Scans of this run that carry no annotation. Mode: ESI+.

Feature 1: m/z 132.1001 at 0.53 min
peak_mz: 86.095; 87.102; 103.053; 132.099
Relative: 100; 4; 23; 32

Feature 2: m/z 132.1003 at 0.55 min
peak_mz: 86.095; 103.052; 132.099
Relative: 100; 13; 26

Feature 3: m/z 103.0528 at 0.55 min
peak_mz: 102.044; 103.052
Relative: 15; 100

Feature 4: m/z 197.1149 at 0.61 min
peak_mz: 84.079; 103.052; 120.079; 121.078; 127.086; 130.086; 140.081; 147.111; 148.112; 157.106; 166.083; 169.135; 175.117
Relative: 8; 14; 100; 6; 6; 8; 3; 5; 4; 8; 8; 3; 4

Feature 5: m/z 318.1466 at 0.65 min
peak_mz: 86.093; 104.051; 116.069; 117.072; 130.067; 173.127; 175.088; 176.093; 187.106; 201.122; 203.083; 316.185; 318.144
Relative: 5; 15; 100; 6; 12; 6; 33; 3; 22; 5; 22; 3; 3

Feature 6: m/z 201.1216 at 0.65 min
peak_mz: 84.047; 84.078; 85.038; 85.087; 86.096; 87.101; 88.073; 110.089; 114.043; 114.088; 115.094; 120.077; 127.045; 128.105; 129.102; 130.068; 130.097; 132.097; 138.085; 139.100; 141.106; 143.118; 144.051; 144.101; 145.089; 153.101; 154.103; 155.116; 156.099; 157.104; 173.128; 174.131; 183.110; 183.143; 184.116; 201.121
Relative: 3; 6; 2; 2; 37; 4; 2; 2; 2; 5; 2; 2; 2; 4; 6; 2; 2; 2; 3; 2; 2; 2; 2; 2; 2; 12; 3; 4; 3; 3; 46; 2; 4; 5; 3; 100

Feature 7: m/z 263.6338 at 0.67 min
peak_mz: 75.056; 84.043; 85.046; 86.095; 90.053; 102.053; 110.070; 111.072; 141.063; 143.117; 156.075; 166.058; 169.060; 199.112; 209.101; 210.103; 227.113; 228.116; 251.148; 255.131
Relative: 3; 84; 4; 25; 7; 14; 100; 5; 9; 6; 4; 5; 6; 9; 9; 6; 62; 7; 5; 4

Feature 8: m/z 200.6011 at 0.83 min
peak_mz: 83.055; 84.043; 84.080; 95.056; 103.053; 104.065; 110.070; 111.071; 118.061; 120.079; 121.087; 131.048; 138.063; 155.081; 156.078; 162.102; 166.056; 166.081
Relative: 5; 3; 4; 4; 10; 9; 43; 3; 8; 100; 4; 3; 8; 4; 4; 6; 16; 14

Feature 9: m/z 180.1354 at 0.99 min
peak_mz: 84.079; 85.084; 86.095; 87.098; 93.078; 95.048; 101.104; 118.090; 124.007; 129.102; 130.099; 139.094; 140.950; 147.111; 148.114; 156.076; 158.091; 167.093; 169.036; 180.137
Relative: 93; 6; 100; 4; 3; 3; 5; 10; 4; 51; 4; 3; 3; 20; 4; 3; 4; 5; 4; 15

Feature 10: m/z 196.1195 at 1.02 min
peak_mz: 84.079; 85.082; 94.064; 101.104; 103.052; 105.067; 110.049; 112.071; 114.090; 116.068; 117.071; 119.062; 120.080; 121.083; 125.093; 128.062; 128.929; 129.098; 131.102; 136.050; 139.090; 141.064; 145.018; 146.097; 148.069; 160.115; 163.020; 183.142; 186.132; 190.112; 196.116
Relative: 100; 27; 11; 7; 10; 10; 11; 8; 4; 87; 8; 7; 82; 9; 22; 12; 12; 81; 7; 13; 13; 17; 5; 11; 6; 10; 11; 9; 10; 6; 9

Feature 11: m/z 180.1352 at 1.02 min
peak_mz: 79.032; 84.079; 85.082; 85.094; 86.095; 101.107; 102.111; 113.104; 129.101; 130.105; 145.011; 147.111; 154.021; 169.035; 180.139
Relative: 4; 100; 4; 3; 29; 4; 4; 3; 25; 9; 4; 9; 3; 4; 8

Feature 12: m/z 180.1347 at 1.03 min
peak_mz: 84.079; 84.960; 85.080; 86.058; 86.095; 101.105; 127.085; 128.054; 129.080; 129.101; 130.083; 132.096; 133.048; 136.069; 151.117; 157.041; 170.065; 176.986; 180.131
Relative: 100; 11; 9; 9; 32; 5; 8; 6; 10; 31; 15; 3; 5; 4; 5; 6; 6; 4; 12

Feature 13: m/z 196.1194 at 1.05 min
peak_mz: 82.062; 84.045; 84.079; 85.080; 86.050; 86.095; 88.073; 91.053; 94.070; 101.106; 103.051; 111.970; 112.060; 114.091; 116.068; 117.073; 120.078; 121.086; 122.089; 123.087; 124.111; 129.101; 130.089; 130.107; 143.074; 150.066; 152.021; 152.090; 153.136; 154.071; 168.060; 169.136; 176.110; 183.151; 186.095; 186.127
Relative: 5; 4; 73; 5; 5; 4; 5; 5; 5; 4; 8; 6; 4; 4; 49; 12; 73; 6; 5; 5; 5; 100; 5; 7; 6; 4; 5; 5; 5; 6; 5; 14; 4; 8; 6; 7

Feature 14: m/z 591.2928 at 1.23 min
peak_mz: 84.079; 110.069; 127.087; 129.099; 138.064; 148.057; 157.098; 178.132; 179.132; 185.090; 223.154; 224.157; 235.091; 239.150; 240.136; 251.148; 314.137; 332.144; 333.145; 344.168; 361.200; 379.205; 424.719; 425.217; 425.723; 460.253; 468.230; 474.246; 474.753; 517.763; 518.269; 518.769; 527.268; 582.296; 582.794; 591.292
Relative: 4; 27; 4; 8; 3; 3; 3; 15; 2; 6; 24; 4; 8; 3; 4; 15; 3; 42; 6; 2; 7; 3; 6; 3; 4; 5; 3; 8; 3; 6; 2; 4; 3; 6; 3; 100

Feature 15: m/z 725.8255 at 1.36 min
peak_mz: 85.027; 97.027; 127.036; 127.084; 129.097; 139.086; 143.081; 145.050; 145.095; 155.077; 159.074; 163.059; 167.081; 185.091; 187.070; 187.106; 202.115; 244.128; 331.159; 357.176; 454.227; 455.240; 511.252; 512.257; 563.769; 564.274; 564.766; 610.313; 616.280; 644.798; 644.872; 645.301; 645.803; 716.818; 717.321; 725.829
Relative: 21; 10; 11; 21; 12; 17; 9; 16; 19; 19; 12; 9; 11; 12; 22; 74; 12; 26; 10; 29; 39; 15; 25; 12; 100; 65; 26; 16; 14; 75; 10; 50; 37; 10; 10; 49

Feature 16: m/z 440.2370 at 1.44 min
peak_mz: 86.058; 86.093; 112.085; 116.072; 127.085; 140.083; 143.080; 143.119; 155.079; 156.083; 171.074; 183.146; 212.102; 212.137; 213.121; 214.120; 222.123; 227.101; 240.167; 250.152; 255.141; 261.126; 268.167; 278.147; 284.124; 297.185; 312.165; 325.186; 326.181; 350.186; 411.724; 412.725; 416.224; 425.215; 431.726; 440.235
Relative: 32; 23; 6; 10; 100; 5; 26; 5; 98; 6; 27; 11; 4; 10; 19; 5; 5; 6; 10; 8; 14; 5; 14; 17; 4; 5; 8; 20; 5; 5; 13; 7; 4; 6; 6; 14

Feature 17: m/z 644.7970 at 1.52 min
peak_mz: 84.043; 84.079; 86.059; 120.080; 124.039; 127.088; 128.088; 129.100; 143.078; 145.095; 155.079; 155.117; 159.075; 171.074; 185.088; 187.107; 217.114; 238.136; 244.129; 313.149; 357.172; 367.155; 388.179; 425.204; 454.218; 501.227; 511.252; 512.244; 515.739; 517.233; 563.771; 564.265; 564.777; 616.286; 617.314; 644.805
Relative: 13; 14; 18; 23; 16; 44; 17; 11; 16; 12; 32; 11; 12; 26; 12; 50; 16; 11; 16; 16; 58; 11; 13; 19; 12; 17; 45; 13; 15; 13; 100; 25; 12; 18; 11; 15

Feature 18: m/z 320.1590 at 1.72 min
peak_mz: 84.078; 86.095; 120.077; 121.083; 127.085; 129.098; 130.059; 146.055; 149.065; 155.081; 156.085; 159.112; 160.116; 166.086; 170.059; 173.093; 173.133; 181.094; 187.107; 196.100; 203.115; 212.075; 223.106; 227.113; 231.162; 244.169; 274.125; 277.180; 286.159; 287.166; 298.155; 299.089; 300.170; 317.118; 318.100; 320.156
Relative: 22; 26; 15; 7; 13; 23; 8; 11; 8; 70; 11; 100; 11; 14; 8; 23; 9; 8; 16; 7; 8; 6; 22; 7; 7; 20; 7; 7; 16; 8; 6; 7; 6; 7; 6; 95

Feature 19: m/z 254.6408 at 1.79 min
peak_mz: 84.039; 84.079; 86.094; 101.103; 103.053; 120.079; 129.099; 130.106; 135.095; 137.072; 158.106; 166.089; 209.085; 227.107; 227.119; 237.014; 244.134; 245.130
Relative: 3; 33; 5; 7; 14; 100; 8; 3; 3; 3; 16; 15; 3; 5; 5; 4; 6; 3

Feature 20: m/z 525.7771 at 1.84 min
peak_mz: 83.057; 84.042; 86.057; 86.094; 101.069; 110.070; 111.074; 116.069; 120.080; 127.086; 143.117; 155.090; 156.087; 176.081; 181.093; 207.122; 213.122; 214.130; 215.121; 227.130; 235.119; 237.122; 249.097; 263.104; 266.123; 267.123; 315.151; 341.220; 363.179; 405.722; 406.230; 419.720; 420.222; 420.728; 468.244; 525.778
Relative: 3; 9; 3; 4; 6; 38; 3; 9; 3; 4; 5; 17; 3; 5; 5; 9; 100; 9; 4; 4; 12; 3; 9; 4; 16; 4; 4; 6; 17; 13; 7; 31; 15; 3; 4; 8

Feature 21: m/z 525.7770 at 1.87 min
peak_mz: 84.043; 86.059; 86.096; 101.069; 110.069; 116.069; 120.077; 127.083; 136.072; 155.090; 166.059; 176.084; 181.098; 213.122; 214.127; 235.116; 248.113; 249.094; 266.123; 267.120; 291.114; 300.144; 315.151; 318.129; 319.130; 363.176; 396.185; 405.717; 406.221; 406.718; 419.717; 420.217; 420.721; 468.247; 468.745; 525.776
Relative: 6; 4; 4; 4; 42; 11; 5; 6; 4; 14; 4; 5; 3; 100; 5; 16; 3; 9; 16; 3; 5; 3; 8; 6; 4; 19; 5; 10; 5; 3; 23; 15; 6; 6; 5; 12

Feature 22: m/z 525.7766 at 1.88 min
peak_mz: 84.043; 86.059; 101.069; 110.069; 116.068; 120.081; 127.086; 143.078; 155.089; 156.093; 166.060; 171.076; 207.123; 208.109; 213.121; 214.126; 235.117; 249.100; 266.123; 267.126; 291.113; 315.148; 318.133; 319.130; 345.165; 363.179; 363.677; 405.721; 419.720; 420.216; 420.718; 468.246; 468.743; 523.252; 525.778
Relative: 12; 7; 5; 19; 6; 3; 5; 3; 15; 3; 4; 4; 5; 4; 100; 10; 14; 6; 15; 3; 8; 5; 4; 4; 4; 15; 7; 13; 19; 13; 3; 5; 4; 4; 8

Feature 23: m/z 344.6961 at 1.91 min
peak_mz: 84.078; 85.085; 86.095; 110.070; 120.069; 129.101; 132.101; 143.117; 150.066; 155.115; 157.096; 158.105; 168.098; 170.056; 186.124; 189.119; 195.111; 199.110; 200.134; 203.101; 213.114; 214.109; 217.116; 218.150; 230.149; 231.092; 232.114; 235.151; 246.145; 252.139; 316.668; 320.108; 327.181; 333.118; 335.685; 342.163
Relative: 100; 11; 100; 13; 12; 35; 16; 18; 10; 13; 21; 11; 10; 10; 16; 11; 11; 25; 17; 12; 12; 20; 30; 10; 19; 14; 10; 10; 20; 11; 11; 10; 13; 10; 22; 12

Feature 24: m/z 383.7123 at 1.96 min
peak_mz: 84.041; 86.058; 86.094; 116.068; 117.072; 127.087; 131.080; 135.056; 136.075; 137.072; 147.072; 155.082; 169.097; 169.135; 171.077; 172.091; 173.091; 177.101; 193.022; 197.102; 199.070; 214.127; 215.141; 227.139; 229.154; 241.127; 255.160; 256.128; 267.143; 272.154; 286.172; 325.162; 326.180; 356.195; 367.176; 370.686
Relative: 7; 20; 16; 80; 6; 17; 16; 6; 16; 5; 6; 17; 9; 7; 8; 5; 100; 10; 6; 34; 6; 13; 5; 8; 59; 14; 5; 6; 6; 8; 15; 6; 11; 14; 6; 6

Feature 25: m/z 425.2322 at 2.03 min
peak_mz: 86.060; 86.094; 110.066; 112.083; 116.069; 127.085; 143.080; 143.115; 155.079; 165.054; 169.110; 169.132; 171.077; 173.091; 174.096; 183.146; 197.104; 197.125; 210.090; 211.144; 213.123; 214.127; 215.140; 216.138; 217.118; 227.135; 243.127; 302.168; 310.172; 311.187; 312.186; 363.198; 363.701; 366.680; 384.226; 423.255
Relative: 10; 18; 6; 5; 57; 14; 6; 7; 5; 5; 12; 10; 15; 41; 6; 13; 6; 5; 5; 21; 100; 12; 12; 5; 13; 11; 6; 5; 5; 7; 5; 47; 13; 6; 7; 8

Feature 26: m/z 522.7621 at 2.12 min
peak_mz: 84.044; 84.079; 86.094; 101.069; 110.069; 116.069; 129.101; 131.115; 148.058; 155.092; 171.077; 185.092; 207.118; 213.121; 214.122; 235.093; 235.114; 242.146; 249.097; 266.123; 300.147; 314.132; 315.150; 332.144; 333.151; 356.189; 357.177; 363.176; 391.731; 405.720; 406.222; 419.716; 420.219; 472.237; 500.240; 522.760
Relative: 16; 12; 51; 9; 38; 17; 15; 7; 17; 22; 6; 17; 8; 100; 7; 13; 15; 13; 9; 14; 6; 6; 6; 56; 8; 12; 9; 18; 6; 12; 7; 25; 6; 7; 6; 8

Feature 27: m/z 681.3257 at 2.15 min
peak_mz: 86.059; 127.084; 143.081; 155.079; 171.075; 172.077; 181.060; 187.106; 197.102; 211.106; 214.128; 215.133; 228.133; 240.138; 244.129; 268.129; 272.128; 286.139; 300.119; 357.177; 371.153; 454.227; 455.228; 503.235; 503.742; 513.247; 559.763; 560.262; 584.274; 588.269; 613.302; 641.299; 642.304; 672.324; 672.821; 681.325
Relative: 4; 9; 9; 9; 19; 3; 2; 22; 11; 5; 10; 4; 3; 2; 3; 6; 6; 3; 6; 11; 3; 11; 5; 6; 3; 4; 5; 3; 3; 5; 6; 10; 4; 3; 3; 100

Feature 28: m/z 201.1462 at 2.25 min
peak_mz: 86.095; 87.097; 112.085; 115.085; 130.094; 132.100; 175.118; 185.099
Relative: 100; 9; 7; 7; 3; 9; 15; 3

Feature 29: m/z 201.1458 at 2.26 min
peak_mz: 81.068; 86.095; 100.067; 112.085; 115.083; 116.069; 118.060; 125.069; 132.101; 140.076; 143.080; 155.116; 156.096; 157.102; 161.091; 166.121; 175.119; 183.148; 184.113; 185.099; 186.059; 194.122; 195.072; 201.148
Relative: 5; 100; 5; 28; 8; 4; 4; 4; 12; 4; 4; 8; 5; 3; 4; 4; 19; 4; 8; 12; 4; 5; 3; 21

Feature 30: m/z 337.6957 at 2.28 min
peak_mz: 84.079; 86.058; 86.095; 91.052; 101.106; 110.068; 116.069; 117.072; 119.048; 120.079; 129.100; 136.074; 155.115; 172.143; 181.132; 182.130; 183.113; 183.148; 197.124; 233.126; 261.121; 271.207; 281.195; 282.179; 299.205; 300.214
Relative: 51; 6; 11; 6; 3; 3; 100; 4; 5; 3; 21; 42; 6; 4; 12; 5; 4; 6; 3; 3; 6; 3; 10; 4; 30; 4

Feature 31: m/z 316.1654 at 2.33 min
peak_mz: 84.079; 86.094; 104.051; 112.085; 115.085; 120.081; 129.103; 153.064; 157.106; 167.077; 168.077; 183.123; 185.092; 188.094; 195.073; 200.151; 202.087; 210.087; 212.098; 213.085; 227.113; 229.153; 255.110; 272.134; 273.136; 298.153
Relative: 6; 11; 16; 15; 4; 6; 5; 3; 5; 5; 4; 18; 5; 18; 4; 19; 4; 3; 3; 8; 7; 27; 4; 100; 12; 4

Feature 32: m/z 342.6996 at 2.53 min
peak_mz: 84.081; 86.095; 102.054; 110.070; 116.069; 120.082; 133.061; 142.121; 183.149; 184.150; 185.163; 186.166; 199.181; 211.144; 212.147; 213.085; 213.158; 214.090; 214.151; 215.138; 216.141; 229.154; 230.113; 231.129; 231.169; 243.133; 244.137; 245.185; 340.184
Relative: 3; 100; 5; 4; 11; 3; 11; 6; 46; 5; 51; 4; 7; 33; 3; 22; 28; 3; 6; 26; 3; 20; 26; 7; 10; 51; 8; 18; 5

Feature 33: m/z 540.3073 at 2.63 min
peak_mz: 84.043; 86.095; 98.058; 116.067; 120.080; 126.054; 141.100; 155.116; 167.117; 169.131; 183.113; 183.147; 195.112; 200.138; 201.142; 211.143; 215.137; 216.141; 228.132; 229.143; 230.114; 280.200; 294.180; 308.196; 312.188; 316.184; 319.679; 325.187; 326.205; 336.154; 409.242; 417.737; 418.239; 426.270; 537.302
Relative: 6; 27; 5; 3; 5; 5; 10; 17; 4; 5; 10; 18; 9; 69; 6; 13; 100; 11; 17; 4; 3; 3; 4; 11; 6; 7; 4; 3; 6; 7; 8; 7; 7; 4; 7

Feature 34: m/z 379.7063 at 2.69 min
peak_mz: 84.043; 86.094; 102.054; 115.085; 116.068; 118.084; 119.089; 120.079; 141.100; 143.116; 144.120; 169.098; 169.130; 171.110; 183.112; 194.120; 197.122; 199.108; 217.132; 218.134; 227.102; 228.108; 229.117; 245.126; 246.131; 247.126; 268.164; 269.163; 273.158; 288.168; 316.163; 326.167; 342.184; 344.179; 345.192; 374.171
Relative: 28; 8; 35; 5; 16; 100; 9; 29; 9; 46; 6; 8; 13; 27; 19; 7; 7; 24; 55; 10; 43; 6; 25; 68; 9; 12; 50; 9; 8; 5; 10; 17; 7; 61; 6; 7

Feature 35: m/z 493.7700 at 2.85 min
peak_mz: 86.095; 116.069; 117.072; 120.079; 127.085; 136.073; 137.079; 155.080; 166.083; 183.148; 217.133; 235.143; 236.137; 240.166; 245.127; 252.133; 258.107; 263.138; 331.171; 337.222; 338.224; 360.188; 365.217; 366.217; 399.200; 400.205; 480.279; 481.281
Relative: 5; 100; 7; 14; 6; 45; 4; 23; 6; 12; 20; 30; 4; 3; 10; 5; 3; 12; 4; 16; 4; 4; 25; 4; 12; 4; 10; 4

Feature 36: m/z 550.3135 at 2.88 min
peak_mz: 86.094; 116.069; 117.071; 119.081; 120.079; 127.085; 136.074; 155.080; 169.133; 183.148; 185.164; 197.127; 199.111; 211.142; 213.158; 214.159; 217.133; 218.132; 229.152; 230.113; 245.127; 261.126; 292.160; 296.195; 326.204; 337.222; 342.179; 344.181; 365.217; 376.224; 387.713; 388.217; 399.200; 455.269; 473.271; 480.279
Relative: 17; 100; 5; 4; 16; 7; 23; 17; 10; 17; 25; 6; 4; 4; 24; 4; 26; 4; 5; 6; 14; 5; 4; 4; 4; 13; 4; 6; 13; 6; 7; 4; 8; 4; 5; 8

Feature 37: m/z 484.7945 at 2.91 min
peak_mz: 86.095; 116.070; 120.079; 132.100; 153.100; 169.133; 171.112; 171.148; 197.128; 198.130; 199.107; 199.140; 217.129; 236.139; 245.126; 279.170; 280.166; 296.196; 297.188; 297.687; 298.178; 299.179; 342.181; 345.713; 346.214; 369.251; 370.254; 376.227; 379.234; 395.268; 397.244; 398.250; 468.321; 473.274; 474.283; 478.298
Relative: 41; 3; 21; 57; 4; 24; 25; 4; 23; 6; 32; 3; 4; 3; 5; 10; 10; 14; 100; 36; 32; 8; 18; 11; 8; 9; 4; 5; 4; 9; 37; 12; 5; 26; 8; 5

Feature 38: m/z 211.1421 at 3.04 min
peak_mz: 84.957; 86.097; 98.022; 125.979; 166.151; 167.064; 168.140; 169.077; 175.146; 180.076; 183.150; 194.114; 211.143
Relative: 8; 8; 4; 6; 7; 9; 8; 6; 7; 11; 14; 6; 100

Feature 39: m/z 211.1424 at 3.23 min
peak_mz: 80.947; 84.956; 86.096; 97.992; 98.021; 107.044; 114.088; 125.983; 138.124; 142.018; 154.076; 165.009; 165.140; 168.066; 183.153; 186.959; 188.091; 194.119; 208.948; 211.141
Relative: 5; 12; 27; 6; 6; 6; 7; 8; 6; 7; 5; 5; 11; 13; 10; 4; 19; 8; 6; 100

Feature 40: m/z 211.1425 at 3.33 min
peak_mz: 84.957; 86.093; 98.057; 116.986; 127.080; 138.131; 139.112; 149.009; 154.068; 159.085; 166.075; 177.047; 183.136; 187.963; 193.075; 193.128; 199.042; 211.142
Relative: 7; 23; 8; 5; 8; 7; 6; 6; 4; 6; 4; 8; 14; 7; 6; 7; 6; 100

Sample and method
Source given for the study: Homo sapiens
Instrument: maXis
Study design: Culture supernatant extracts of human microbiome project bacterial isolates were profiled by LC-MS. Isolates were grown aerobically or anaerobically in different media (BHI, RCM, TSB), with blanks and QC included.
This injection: method: C18 reverse phase, positive ESI, maXis Impact HD; medium: brain heart infusion broth; setting: anaerobic; extract: SPE, 100% methanol elution; strain: Clostridium cadaveris CC44 001G; material: culture supernatant
Data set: HMP cultures full set
